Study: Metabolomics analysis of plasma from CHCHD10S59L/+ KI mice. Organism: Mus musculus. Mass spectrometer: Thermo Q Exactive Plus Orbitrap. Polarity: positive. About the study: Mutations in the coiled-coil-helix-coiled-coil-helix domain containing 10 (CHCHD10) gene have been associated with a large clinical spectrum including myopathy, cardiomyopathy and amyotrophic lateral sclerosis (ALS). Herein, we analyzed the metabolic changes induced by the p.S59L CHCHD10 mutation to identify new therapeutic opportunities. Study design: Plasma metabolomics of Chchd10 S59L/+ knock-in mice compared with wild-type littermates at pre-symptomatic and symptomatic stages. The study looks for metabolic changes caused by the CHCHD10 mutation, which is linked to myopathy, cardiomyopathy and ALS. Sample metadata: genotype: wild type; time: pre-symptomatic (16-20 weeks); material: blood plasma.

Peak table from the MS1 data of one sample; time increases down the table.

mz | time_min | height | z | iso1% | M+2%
150.092 | 18.16 | 2.6e5 | - | - | -
74.061 | 18.17 | 5.7e5 | - | - | -
134.045 | 18.19 | 3.1e5 | - | - | -
74.061 | 18.21 | 5.1e5 | - | - | -
119.090 | 18.22 | 4.4e5 | - | - | -
104.071 | 18.22 | 3.8e5 | - | - | -
224.129 | 18.22 | 2.0e6 | 1 | 13 | -
88.040 | 18.22 | 3.8e5 | - | - | -
73.029 | 18.23 | 3.2e5 | - | - | -
74.061 | 18.25 | 5.4e5 | - | - | -
151.626 | 18.25 | 2.5e5 | 2 | 20 | -
60.045 | 18.28 | 6.0e5 | - | - | -
104.071 | 18.28 | 3.6e5 | - | - | -
74.061 | 18.30 | 5.0e5 | 1 | 5 | -
134.045 | 18.32 | 3.0e5 | - | - | -
60.045 | 18.34 | 6.2e5 | - | - | -
74.061 | 18.36 | 5.1e5 | - | - | -
104.071 | 18.37 | 3.4e5 | - | - | -
132.066 | 18.38 | 5.1e5 | - | - | -
74.061 | 18.38 | 5.1e5 | - | - | -
72.082 | 18.38 | 2.9e5 | - | - | -
88.040 | 18.40 | 3.7e5 | - | - | -
73.029 | 18.41 | 2.8e5 | - | - | -
74.061 | 18.43 | 5.1e5 | - | - | -
104.071 | 18.45 | 3.8e5 | - | - | -
104.071 | 18.47 | 3.8e5 | - | - | -
74.061 | 18.47 | 5.5e5 | - | - | -
122.060 | 18.50 | 3.7e5 | - | - | -
102.092 | 18.50 | 5.0e5 | - | - | -
74.061 | 18.53 | 5.4e5 | - | - | -
73.029 | 18.54 | 3.0e5 | - | - | -
84.045 | 18.55 | 4.3e5 | - | - | -
88.040 | 18.55 | 4.0e5 | - | - | -
72.082 | 18.55 | 3.2e5 | - | - | -
74.061 | 18.55 | 5.3e5 | 1 | 6 | -
73.029 | 18.56 | 3.0e5 | - | - | -
119.091 | 18.58 | 3.1e5 | - | - | -
122.060 | 18.59 | 4.9e5 | - | - | -
60.045 | 18.61 | 5.4e5 | - | - | -
74.061 | 18.61 | 5.8e5 | - | - | -
88.040 | 18.61 | 3.7e5 | 1 | 8 | -
102.092 | 18.67 | 4.7e5 | - | - | -
113.964 | 18.67 | 4.5e5 | - | - | -
73.029 | 18.68 | 3.1e5 | - | - | -
72.082 | 18.69 | 3.0e5 | - | - | -
74.061 | 18.70 | 5.9e5 | - | - | -
74.061 | 18.73 | 5.5e5 | - | - | -
114.055 | 18.74 | 6.2e5 | - | - | -
88.040 | 18.74 | 3.8e5 | - | - | -
60.045 | 18.74 | 5.5e5 | - | - | -
104.071 | 18.76 | 4.4e5 | 1 | 6 | -
74.061 | 18.77 | 6.1e5 | - | - | -
114.055 | 18.77 | 5.7e5 | - | - | -
114.055 | 18.80 | 6.1e5 | - | - | -
102.092 | 18.81 | 4.5e5 | - | - | -
132.066 | 18.82 | 6.6e5 | - | - | -
73.029 | 18.82 | 3.1e5 | - | - | -
74.061 | 18.83 | 6.0e5 | - | - | -
81.071 | 18.83 | 3.3e5 | - | - | -
88.040 | 18.85 | 3.4e5 | - | - | -
74.061 | 18.87 | 6.0e5 | - | - | -
467.803 | 18.88 | 5.5e5 | 1 | 21 | 8
481.819 | 18.88 | 3.8e5 | 1 | 29 | 29
484.830 | 18.88 | 2.7e5 | - | - | -
485.813 | 18.89 | 3.8e5 | 1 | 17 | -
73.029 | 18.89 | 3.4e5 | - | - | -
74.061 | 18.89 | 5.6e5 | - | - | -
72.045 | 18.91 | 5.0e5 | - | - | -
74.061 | 18.92 | 6.4e5 | - | - | -
102.092 | 18.93 | 5.6e5 | - | - | -
73.029 | 18.99 | 3.5e5 | - | - | -
74.061 | 18.99 | 6.3e5 | - | - | -
